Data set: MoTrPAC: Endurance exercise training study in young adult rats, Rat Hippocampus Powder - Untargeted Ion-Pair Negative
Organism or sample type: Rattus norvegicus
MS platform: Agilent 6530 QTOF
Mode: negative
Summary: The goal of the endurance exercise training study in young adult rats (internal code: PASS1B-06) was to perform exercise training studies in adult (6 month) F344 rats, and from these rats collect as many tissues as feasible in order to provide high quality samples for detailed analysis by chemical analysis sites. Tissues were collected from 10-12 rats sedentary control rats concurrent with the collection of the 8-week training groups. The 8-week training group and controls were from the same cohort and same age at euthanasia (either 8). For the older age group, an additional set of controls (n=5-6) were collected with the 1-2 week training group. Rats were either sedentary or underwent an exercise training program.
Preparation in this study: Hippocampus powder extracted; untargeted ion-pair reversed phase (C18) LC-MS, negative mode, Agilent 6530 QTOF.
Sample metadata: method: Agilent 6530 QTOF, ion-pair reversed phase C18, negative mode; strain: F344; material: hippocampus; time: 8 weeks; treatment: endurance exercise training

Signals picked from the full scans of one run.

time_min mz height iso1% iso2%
0.57 981.020 7.6e3 - -
1.06 583.019 3.3e4 - -
1.06 665.025 2.4e4 - -
1.06 838.996 7.4e3 - -
1.06 952.954 4.9e3 - -
1.08 494.988 7.0e3 36 -
1.08 978.954 6.7e3 30 -
1.08 1132.939 5.0e3 - -
1.08 870.947 5.0e3 - -
1.10 421.000 9.2e3 - -
1.11 630.940 7.9e4 - -
1.11 516.983 6.2e4 - -
1.11 974.947 6.0e4 - -
1.11 419.000 5.6e4 - -
1.11 532.958 5.5e4 15 -
1.11 321.017 3.9e4 11 8
1.11 860.990 3.5e4 - -
1.11 632.939 3.1e4 - -
1.11 924.889 2.9e4 - -
1.11 1186.887 2.8e4 44 77
1.11 1154.938 2.8e4 43 68
1.11 403.025 2.4e4 17 12
1.11 646.915 2.4e4 20 46
1.11 1040.979 2.0e4 - -
1.11 450.951 2.0e4 19 29
1.11 744.898 2.0e4 - -
1.11 548.932 1.8e4 - -
1.11 1022.871 1.7e4 33 74
1.11 305.042 1.6e4 - -
1.11 518.983 1.5e4 18 -
1.11 223.034 1.3e4 - -
1.11 59.018 1.2e4 - -
1.11 842.880 1.1e4 29 -
1.11 896.939 1.1e4 - -
1.11 814.931 1.0e4 24 -
1.11 716.949 8.0e3 - -
1.11 550.932 7.6e3 - -
1.11 1122.852 7.5e3 - -
1.11 1163.926 7.3e3 - -
1.11 732.923 7.3e3 - -
1.11 1108.883 6.6e3 27 -
1.11 1105.935 5.7e3 - -
1.11 634.937 5.1e3 - -
1.11 1065.945 4.7e3 - -
1.11 1180.907 4.7e3 - -
1.11 1031.927 4.4e3 - -
1.13 712.949 1.2e5 19 39
1.13 614.966 1.2e5 17 31
1.13 794.957 1.1e5 21 41
1.13 696.974 1.1e5 19 32
1.13 810.931 9.9e4 20 48
1.13 141.026 9.8e4 6 -
1.13 892.939 8.4e4 25 -
1.13 598.991 8.2e4 17 25
1.13 778.982 7.2e4 21 36
1.13 876.965 7.0e4 22 41
1.13 728.923 6.9e4 19 48
1.13 908.914 6.4e4 28 63
1.13 990.922 6.4e4 30 60
1.13 680.999 5.7e4 19 26
1.13 434.975 5.2e4 - -
1.13 1072.930 4.7e4 36 63
1.13 826.906 4.6e4 23 63
1.13 1006.893 4.5e4 30 62
1.13 1088.905 4.3e4 35 71
1.13 958.973 3.8e4 27 43
1.13 157.001 3.7e4 - -
1.13 336.992 3.6e4 8 18
1.13 501.008 3.4e4 15 -
1.13 1170.913 3.4e4 49 70
1.13 1056.956 3.4e4 37 53
1.13 976.947 3.2e4 26 23
1.13 1104.879 2.7e4 34 70
1.13 926.888 2.0e4 22 30
1.13 1138.961 1.9e4 36 55
1.13 239.009 1.8e4 - -
1.13 352.967 1.5e4 - -
1.13 436.974 1.2e4 - -
1.13 746.896 1.0e4 - -
1.13 1120.852 9.7e3 - -
1.13 765.007 9.5e3 - -
1.13 895.941 9.3e3 - -
1.13 1130.912 7.9e3 66 -
1.13 1190.890 7.8e3 - -
1.13 1174.911 7.1e3 31 -
1.13 387.051 7.0e3 - -
1.13 940.864 6.9e3 - -
1.13 830.901 6.9e3 - -
1.13 1113.935 6.0e3 - -
1.13 1082.920 5.5e3 - -
1.13 1121.922 5.4e3 - -
1.13 1080.918 5.3e3 - -
1.13 1162.923 5.2e3 - -
1.13 1146.888 4.8e3 - -
1.13 1123.923 4.8e3 - -
1.13 1164.424 4.7e3 50 -
1.13 1131.412 4.5e3 117 -
1.13 1064.939 4.4e3 - -
1.23 145.062 3.7e4 - -
1.23 214.049 1.3e4 5 -
1.25 381.110 4.9e4 13 7
1.25 402.165 1.8e4 14 -
1.25 471.152 6.0e3 - -
1.26 874.095 3.8e4 26 -
1.26 631.138 3.8e4 - -
1.26 499.052 3.8e4 14 23
1.26 756.153 3.6e4 - -
1.26 749.081 3.6e4 24 -
1.26 881.167 3.4e4 32 -
1.26 1006.182 3.0e4 - -
1.26 624.066 2.8e4 - -
1.26 839.122 1.8e4 - -
1.26 964.136 1.7e4 - -
1.26 589.093 1.1e4 - -
1.26 971.208 1.1e4 34 -
1.26 846.193 9.7e3 - -
1.26 1008.179 9.0e3 - -
1.26 1096.224 8.9e3 - -
1.26 1139.266 6.1e3 - -
1.26 633.136 6.1e3 - -
1.28 249.022 8.6e4 6 10
1.28 630.121 4.1e4 - -
1.28 886.204 2.5e4 - -
1.28 762.208 1.9e4 - -
1.28 1130.178 9.6e3 - -
1.28 79.958 8.5e3 - -
1.28 374.037 6.2e3 - -
1.30 636.176 4.3e4 - -
1.30 505.106 3.7e4 - -
1.30 892.260 2.4e4 - -
1.30 637.191 2.2e4 - -
1.30 761.190 1.6e4 - -
1.30 768.260 1.3e4 - -
1.30 643.247 1.1e4 - -
1.30 380.092 1.1e4 - -
1.30 1154.398 9.8e3 60 37
1.30 1023.329 8.7e3 75 -
1.30 1148.342 8.0e3 - -
1.30 595.147 6.0e3 - -
1.30 339.063 5.6e3 - -
1.31 124.008 8.4e4 4 6
1.31 511.161 2.9e4 - -
1.31 773.300 2.5e4 27 13
1.31 904.369 1.9e4 - -
1.31 898.314 1.7e4 45 -
1.31 905.383 1.6e4 37 16
1.31 1160.452 1.5e4 60 -
1.31 1166.507 1.4e4 54 25
1.31 767.245 1.3e4 - -
1.31 642.230 1.1e4 - -
1.31 1035.439 9.7e3 46 22
1.31 1029.383 6.5e3 56 -
1.33 779.355 1.5e5 29 10
1.33 1172.562 6.5e4 51 20
1.33 648.285 3.8e4 33 11
1.33 1178.616 2.7e4 55 17
1.33 386.146 2.6e4 - -
1.33 654.340 2.3e4 29 8
1.33 517.215 2.2e4 23 -
1.33 392.201 2.0e4 19 -
1.33 785.409 2.0e4 34 6
1.33 910.424 1.5e4 53 19
1.33 130.063 1.5e4 - -
1.33 255.077 1.2e4 - -
1.33 387.164 1.1e4 - -
1.33 916.479 8.5e3 39 -
1.33 1041.492 5.1e3 61 -
1.35 523.271 1.3e4 24 5
1.35 261.132 1.0e4 - -
1.35 88.041 9.3e3 - -
1.35 1047.547 4.8e3 61 -
1.36 851.401 8.7e3 46 -
1.36 595.316 5.5e3 - -
1.36 857.454 4.7e3 - -
1.40 313.128 5.3e3 - -
1.40 575.268 5.3e3 - -
1.41 585.217 7.9e3 20 -
1.41 899.352 4.8e3 - -
1.41 265.027 4.7e3 - -
1.41 448.092 4.4e3 - -
1.43 323.078 7.8e3 12 -
1.43 595.166 7.3e3 - -
1.43 726.235 5.7e3 - -
1.43 778.232 5.1e3 24 -
1.45 281.031 2.0e4 6 -
1.45 140.012 1.1e4 - -
1.45 736.185 9.6e3 20 -
1.45 877.204 5.3e3 35 -
1.48 464.097 1.3e4 - -
1.51 605.116 1.2e4 24 9
1.51 788.182 6.8e3 26 -
1.51 929.201 5.3e3 37 13
1.53 1028.173 5.9e3 30 -
1.53 1070.218 5.0e3 34 14
1.53 768.117 4.9e3 - -
1.55 887.154 8.5e3 21 -
1.55 1050.154 5.3e3 27 -
1.55 1191.173 4.5e3 - -
1.56 909.136 4.8e3 - -
1.56 1169.192 4.5e3 27 -
